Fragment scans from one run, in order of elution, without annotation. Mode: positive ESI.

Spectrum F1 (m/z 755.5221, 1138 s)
184.0732 100
86.0970 31
185.0767 27
124.9999 18
186.0777 12
60.0816 7
87.1003 7

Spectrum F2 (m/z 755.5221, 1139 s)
184.0732 100
86.0970 28
185.0768 25
124.9999 17
186.0777 10
60.0816 7
87.1003 6

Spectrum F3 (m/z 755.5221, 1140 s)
184.0731 100
86.0970 29
185.0767 25
124.9999 18
186.0776 11
60.0816 7
87.1003 7

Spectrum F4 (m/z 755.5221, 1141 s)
184.0732 100
86.0970 29
185.0767 26
124.9999 16
186.0777 11
60.0816 7
87.1003 6

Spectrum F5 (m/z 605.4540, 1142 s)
181.8436 100
585.7795 88
199.2146 88
356.8324 84
69.0707 80
136.1045 76
51.9852 67

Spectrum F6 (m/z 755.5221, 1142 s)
184.0732 100
86.0970 30
185.0767 26
124.9999 17
186.0776 12
60.0816 7
87.1003 6

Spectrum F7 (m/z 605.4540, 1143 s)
59.9955 100
57.0711 96
137.8237 87
74.0322 87
225.1419 84
135.8739 79

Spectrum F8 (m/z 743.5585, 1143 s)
184.0732 100
86.0970 29
125.0001 15
227.8802 6
227.8610 5
506.3445 5
661.7238 5
643.2501 4
102.9373 4
575.4189 4

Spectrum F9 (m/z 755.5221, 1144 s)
184.0732 100
86.0970 28
185.0768 23
124.9999 16
186.0776 11
60.0816 6
87.1003 6

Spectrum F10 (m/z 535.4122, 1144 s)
71.3236 100
97.7031 14
97.7096 13
380.6790 7
61.8862 6
124.4313 6
158.3131 6
57.0708 6
215.5857 6
88.3284 5
249.5750 5
145.3431 5

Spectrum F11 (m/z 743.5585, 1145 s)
184.0732 100
86.0970 32
125.0000 12
60.0816 7
227.8636 4

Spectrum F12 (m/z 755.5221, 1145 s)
184.0732 100
86.0970 29
185.0767 27
125.0000 18
186.0777 11
60.0816 6
87.1003 6
104.1074 4

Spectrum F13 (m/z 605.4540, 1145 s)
71.2805 100
71.2764 17
97.7084 16
69.1609 8
138.3456 7
53.6306 6
58.3189 6
104.1232 6
98.7322 6
414.4388 6
67.4200 6
69.1672 6
115.1134 6
53.1298 5

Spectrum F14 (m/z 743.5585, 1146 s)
184.0732 100
86.0969 26
125.0001 16
60.0815 5
227.8737 5

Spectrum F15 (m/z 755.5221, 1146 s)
184.0732 100
86.0970 28
185.0767 25
124.9999 17
186.0775 10
60.0816 6
87.1003 6

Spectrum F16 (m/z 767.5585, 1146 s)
184.0732 100
86.0970 31
124.9999 19
185.0768 12
60.0816 7
104.1073 5

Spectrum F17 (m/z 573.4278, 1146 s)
57.0708 100
71.0863 93
81.0704 84
85.1021 67
67.0552 56
95.0861 55
181.8528 41
364.8734 41
311.2955 38

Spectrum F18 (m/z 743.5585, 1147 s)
184.0732 100
86.0970 25
124.9998 15
60.0815 4

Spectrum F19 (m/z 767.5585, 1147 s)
184.0732 100
86.0970 29
124.9999 17
185.0768 12
60.0816 7
104.1074 4

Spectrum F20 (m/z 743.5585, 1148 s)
184.0732 100
86.0971 31
125.0000 15
60.0816 5

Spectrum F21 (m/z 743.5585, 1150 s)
184.0732 100
86.0970 28
124.9999 19
60.0815 4

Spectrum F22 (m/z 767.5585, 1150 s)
184.0732 100
86.0970 31
124.9999 18
185.0769 12
60.0816 6
104.1072 4

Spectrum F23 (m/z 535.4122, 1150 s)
167.0677 100
57.0706 37
236.7549 27
188.8365 25

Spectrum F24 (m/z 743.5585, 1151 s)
184.0732 100
86.0969 25
124.9999 18
60.0816 7

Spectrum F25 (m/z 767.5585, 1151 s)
184.0732 100
86.0970 26
124.9999 17
185.0768 13
60.0816 6
104.1075 4

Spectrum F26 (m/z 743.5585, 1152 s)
184.0731 100
86.0970 28
125.0000 12
60.0818 6

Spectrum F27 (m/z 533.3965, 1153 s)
71.4057 100
97.7085 13
202.4239 7
424.0511 7
473.2140 6
161.6609 6
50.1033 6
51.5059 5
90.8402 5

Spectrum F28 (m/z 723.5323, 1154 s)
60.0565 100
495.2672 18
439.2040 11
60.0816 10
383.1394 8
327.0793 7
57.0707 5
496.2673 4

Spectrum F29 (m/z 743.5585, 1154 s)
184.0732 100
86.0970 27
125.0000 17

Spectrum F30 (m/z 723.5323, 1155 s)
60.0564 100
495.2650 16
439.2026 11
327.0767 10
60.0816 10
383.1391 9
57.0707 6
496.2680 5
551.3290 4

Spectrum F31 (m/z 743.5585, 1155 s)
184.0732 100
86.0970 28
124.9999 17
185.0770 8
60.0816 7

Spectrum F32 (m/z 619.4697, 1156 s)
311.0592 100
486.9073 95
69.0708 85
401.8443 84
433.4475 75
138.1830 64

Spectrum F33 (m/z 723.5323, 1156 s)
60.0565 100
495.2652 19
439.2024 12
60.0816 10
383.1407 10
327.0775 8
57.0708 5

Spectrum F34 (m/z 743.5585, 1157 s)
184.0732 100
86.0970 31
124.9999 18
185.0768 11
60.0816 6

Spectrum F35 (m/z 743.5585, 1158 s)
184.0732 100
86.0970 27
124.9999 17
185.0767 13
60.0816 6

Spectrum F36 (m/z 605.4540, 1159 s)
73.0292 100
523.3493 82
116.0488 78
82.0423 72

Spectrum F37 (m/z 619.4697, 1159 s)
132.0845 100
545.1703 95
79.8770 92
159.9959 87

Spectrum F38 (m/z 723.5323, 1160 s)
60.0564 100
495.2655 18
383.1392 10
439.2026 10
60.0817 9
327.0780 7
57.0708 6

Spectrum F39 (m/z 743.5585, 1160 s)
184.0732 100
86.0970 27
124.9999 17
185.0767 13
60.0816 5

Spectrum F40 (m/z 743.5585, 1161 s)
184.0732 100
86.0970 28
124.9999 17
185.0768 13
60.0816 5

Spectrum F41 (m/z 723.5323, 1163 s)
60.0564 100
495.2679 16
439.2049 13
57.0708 9
60.0817 8
383.1398 8
327.0775 8
227.2000 5
89.0603 4
227.8949 4

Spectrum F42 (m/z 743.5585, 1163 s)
184.0732 100
86.0970 28
124.9999 18
185.0767 13
60.0816 6

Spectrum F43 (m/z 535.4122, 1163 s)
71.3514 100
167.0673 28
97.7055 23
262.9370 6
97.7115 6
53.5184 6
74.8631 6
386.1327 6
58.6366 5

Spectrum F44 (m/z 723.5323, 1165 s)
60.0565 100
495.2622 14
227.2008 11
383.1391 10
57.0707 10
60.0816 8
439.2022 7
59.0613 6
283.2628 6
89.0599 6
227.9077 5
552.3303 5
61.0535 5
551.3293 4

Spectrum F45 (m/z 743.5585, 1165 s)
184.0733 100
86.0970 28
124.9999 17
185.0768 14
60.0816 6

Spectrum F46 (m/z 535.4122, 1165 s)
167.0679 100
81.0707 23
57.0707 20
421.1885 20
251.0677 19
387.7644 19
148.8312 16
109.1011 15
139.1481 15

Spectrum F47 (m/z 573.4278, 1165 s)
71.0863 100
57.0708 71
81.0708 62
155.1429 48
388.1787 45
268.1119 43
459.5164 41
118.9940 37
77.9537 34

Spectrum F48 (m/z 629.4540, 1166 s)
89.0599 100
181.8700 93
92.8986 85
205.8057 81
453.9119 78
256.9678 76

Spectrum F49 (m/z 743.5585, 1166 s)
184.0732 100
86.0970 29
124.9999 17
185.0768 14
60.0816 7

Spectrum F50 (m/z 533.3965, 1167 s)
165.0527 100
472.5016 49
392.8583 47
256.7997 45
100.8599 45
309.1712 44
75.8720 42

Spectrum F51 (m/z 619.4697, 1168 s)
95.0863 100
239.0954 99
90.8972 90
471.5202 90
340.9174 85
405.7592 84
68.0592 82
349.1026 81

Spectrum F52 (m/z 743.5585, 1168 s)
184.0732 100
86.0970 29
124.9999 18
185.0768 13
60.0816 7

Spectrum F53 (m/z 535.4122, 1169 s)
167.0677 100
414.7099 24
164.8397 24
220.0565 23
252.2628 23
65.9348 21

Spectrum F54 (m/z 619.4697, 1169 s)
395.7240 100
270.0438 89
96.1300 88
93.1108 84
63.9529 73

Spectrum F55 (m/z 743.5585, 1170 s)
184.0732 100
86.0970 28
124.9999 17
185.0769 12
60.0816 6

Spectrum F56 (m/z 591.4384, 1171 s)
95.0862 100
69.0708 96
81.0704 87
109.1015 85
57.0709 71
123.1173 52
97.1014 51
67.0551 47
83.0863 45
85.1018 36
93.0634 31
314.8996 30
120.9732 28

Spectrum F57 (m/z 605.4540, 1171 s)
381.0835 100
90.9876 95
247.2143 93
269.2495 93
501.2423 92
79.0646 88

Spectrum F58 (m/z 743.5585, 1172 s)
184.0732 100
86.0970 27
124.9999 15
185.0768 14
60.0816 5

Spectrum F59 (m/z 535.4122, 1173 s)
276.1916 100
57.9629 86
216.9176 84
369.1436 81
95.9866 78
57.0705 78

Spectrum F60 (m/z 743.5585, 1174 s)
184.0732 100
86.0970 29
185.0768 15
124.9999 13
60.0816 6

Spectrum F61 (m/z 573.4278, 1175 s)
95.0860 100
81.0703 74
71.0864 72
67.0548 60
84.0003 44
108.8558 43
340.8349 39
346.2863 37
135.9901 36

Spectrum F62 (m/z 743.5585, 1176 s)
184.0732 100
86.0970 29
124.9999 18
185.0767 14
60.0817 4

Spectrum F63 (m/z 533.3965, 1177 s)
55.0187 100
143.0159 77
263.1635 51
89.0061 44
115.0216 27
57.0707 21
144.0196 13
56.0222 11
73.0292 11
281.1739 8
71.0863 6
248.1405 6
116.0247 5

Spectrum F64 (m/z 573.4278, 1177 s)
81.0704 100
95.0858 77
67.0550 55
71.0865 48
156.1464 34
121.8783 33
167.9681 30

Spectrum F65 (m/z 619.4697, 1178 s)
104.9846 100
430.6508 90
69.0708 89
233.7481 80
160.0514 75

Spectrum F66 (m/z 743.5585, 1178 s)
184.0732 100
86.0969 28
124.9999 15
185.0768 9
60.0817 8

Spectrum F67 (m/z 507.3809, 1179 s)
71.4176 100
97.7042 18
271.5494 8
97.7102 7
271.5231 7
125.7941 7
406.9268 6
88.1129 6
272.3087 6
119.7906 5

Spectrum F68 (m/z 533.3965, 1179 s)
55.0187 100
143.0160 70
89.0061 53
263.1638 41
115.0214 28
144.0194 15
57.0707 14
73.0291 10
56.0221 9
90.0095 5
85.1018 5
281.1753 5
248.1405 5
71.0863 5

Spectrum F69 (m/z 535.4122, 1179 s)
55.0187 100
145.0117 81
95.0861 70
264.1678 67
57.0708 61
151.8870 60
279.8999 55
120.0226 51
59.9695 50

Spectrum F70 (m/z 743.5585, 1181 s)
184.0731 100
86.0970 27
124.9998 18
185.0764 12
60.0815 7

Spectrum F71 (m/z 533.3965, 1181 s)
55.0187 100
263.1637 75
143.0160 70
89.0061 49
115.0213 26
57.0707 23
144.0195 14
281.1737 12
56.0221 10
248.1407 8
73.0292 8
90.0096 7
116.0250 5
179.1069 5

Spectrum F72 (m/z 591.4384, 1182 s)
95.0858 100
81.0705 92
69.0707 83
83.0860 61
97.1011 49
130.1277 42

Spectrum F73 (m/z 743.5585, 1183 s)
184.0731 100
86.0969 28
124.9995 14
185.0775 13
60.0816 10
87.1004 4

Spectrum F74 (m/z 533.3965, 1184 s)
55.0187 100
143.0160 72
263.1638 58
89.0061 50
115.0214 29
57.0708 18
144.0194 16
56.0220 13
73.0291 9
281.1736 8
116.0251 6
90.0094 6
179.1067 6
248.1416 6

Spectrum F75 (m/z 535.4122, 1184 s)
263.2634 100
329.1671 97
301.0073 96
291.8376 89
58.0790 83

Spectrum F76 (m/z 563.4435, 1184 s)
57.0708 100
518.4630 99
69.0707 74
209.1175 65
83.0857 46
506.8549 41
352.0785 41
220.8649 41
52.9963 39
53.0286 38

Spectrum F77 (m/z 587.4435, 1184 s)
292.8671 100
468.1480 99
472.9500 85
181.8950 76

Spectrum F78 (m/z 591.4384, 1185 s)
83.0863 100
95.0859 99
69.0705 79
57.0709 62
68.0757 52

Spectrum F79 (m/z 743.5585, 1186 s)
184.0732 100
86.0972 36
124.9999 16
185.0765 14
227.9658 9
60.0816 8
568.1208 5
571.8853 4
160.2054 4

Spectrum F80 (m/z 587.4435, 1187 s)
531.8898 100
564.1231 98
84.9055 97
525.8116 91

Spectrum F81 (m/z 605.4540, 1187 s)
95.0858 100
81.0704 99
57.0708 74
69.0705 57
83.0860 45
67.0550 41
97.1016 39
71.0865 36
85.1019 35
109.1014 34
55.0549 34
406.3888 31
182.0789 30
577.3195 29

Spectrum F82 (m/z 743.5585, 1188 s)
184.0732 100
86.0968 23
124.9999 19
227.7417 11
60.0817 8
185.0761 7
403.9337 6
129.0974 5
436.2144 5
55.0686 5
474.4461 5
139.9810 5
252.2405 5
64.9712 5

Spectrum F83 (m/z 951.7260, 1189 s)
86.0971 100
146.9821 87
227.2009 64
95.0863 50
335.7286 44
176.8909 42
944.1642 41
459.4930 41
472.6927 40
69.0708 39
340.3689 38
84.0897 36
69.8985 36
84.0121 33

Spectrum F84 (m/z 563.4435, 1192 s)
209.1167 100
57.0709 84
69.0706 41
95.0862 41
126.0187 32
118.8425 30

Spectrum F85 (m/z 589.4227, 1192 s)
452.2027 100
506.8022 95
177.7996 85
69.0264 77
245.0764 74
86.1096 74
85.1135 72
74.0160 69

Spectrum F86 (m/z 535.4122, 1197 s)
167.0678 100
57.0708 51
215.1321 41
365.7459 40

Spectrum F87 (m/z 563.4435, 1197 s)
57.0707 100
209.1174 96
95.0859 59
91.0577 55
69.0707 52
325.1145 50
261.7647 40
198.2441 40

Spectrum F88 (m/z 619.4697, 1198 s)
251.1250 100
401.0762 44
608.3033 43
360.8939 42
320.9859 40
55.9159 40
363.8226 38
578.1510 37
79.9930 35
169.7914 34
122.8765 34

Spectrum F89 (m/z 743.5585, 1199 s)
184.0732 100
86.0971 31
124.9999 18
357.2032 15
375.2141 11
185.0758 11
227.9662 10
60.0817 10
743.5529 8

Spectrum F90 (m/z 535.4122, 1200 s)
167.0677 100
141.8445 53
326.9907 51
248.9386 49
135.9719 47
128.1643 45

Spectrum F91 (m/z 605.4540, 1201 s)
69.0706 100
57.0708 93
95.0863 72
81.0704 62
109.1018 52
477.8578 49
71.0862 43
259.8011 42
67.0552 40
414.4045 39
83.0860 37
50.9172 35
237.1090 35
113.0519 35

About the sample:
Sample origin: Homo sapiens
Acquired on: Q Exactive Plus
Material: blood plasma
Clinical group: lean, no diabetes
Extract: MTBE/methanol
Title: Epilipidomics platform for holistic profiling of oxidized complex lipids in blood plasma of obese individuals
